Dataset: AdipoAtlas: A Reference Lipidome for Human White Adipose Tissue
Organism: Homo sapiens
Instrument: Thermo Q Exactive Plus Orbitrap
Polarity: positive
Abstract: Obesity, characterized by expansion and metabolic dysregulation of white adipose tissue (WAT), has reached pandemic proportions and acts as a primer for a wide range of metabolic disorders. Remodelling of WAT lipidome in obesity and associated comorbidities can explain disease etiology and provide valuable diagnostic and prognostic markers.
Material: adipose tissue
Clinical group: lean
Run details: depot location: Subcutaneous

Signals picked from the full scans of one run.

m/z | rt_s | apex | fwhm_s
222.185 | 294 | 1.9e6 | 6
184.062 | 294 | 4.9e5 | 106
634.765 | 294 | 3.9e5 | 25
203.070 | 294 | 3.7e5 | 98
359.229 | 294 | 3.0e5 | 13
155.154 | 295 | 8.5e5 | 6
214.095 | 296 | 3.9e5 | 8
399.246 | 296 | 1.6e6 | 11
158.978 | 297 | 1.0e6 | 65
316.002 | 297 | 4.8e5 | 79
256.964 | 297 | 5.9e5 | 90
282.014 | 297 | 4.5e5 | 98
316.962 | 297 | 2.5e5 | 95
399.748 | 298 | 6.3e5 | 11
201.976 | 298 | 4.0e5 | 93
683.437 | 298 | 2.9e5 | 25
199.006 | 298 | 2.5e5 | 8
167.049 | 298 | 6.8e5 | 119
485.656 | 298 | 2.5e5 | 19
663.781 | 299 | 3.2e5 | 11
153.114 | 299 | 3.0e5 | 3
719.968 | 301 | 3.1e6 | 46
333.213 | 301 | 1.5e6 | 12
202.014 | 301 | 4.3e5 | 85
735.959 | 301 | 2.6e5 | 16
214.085 | 302 | 5.2e5 | 12
733.983 | 302 | 1.2e6 | 44
720.971 | 302 | 5.9e5 | 38
210.028 | 302 | 3.8e5 | 106
174.957 | 302 | 3.4e5 | 94
770.012 | 303 | 4.7e5 | 36
208.170 | 303 | 3.7e5 | 6
769.510 | 304 | 5.9e5 | 30
733.482 | 305 | 1.5e6 | 46
193.986 | 305 | 1.3e6 | 165
721.944 | 306 | 4.6e5 | 40
755.495 | 307 | 1.3e6 | 39
782.518 | 307 | 3.2e5 | 39
720.469 | 307 | 1.4e6 | 43
430.766 | 307 | 7.4e5 | 51
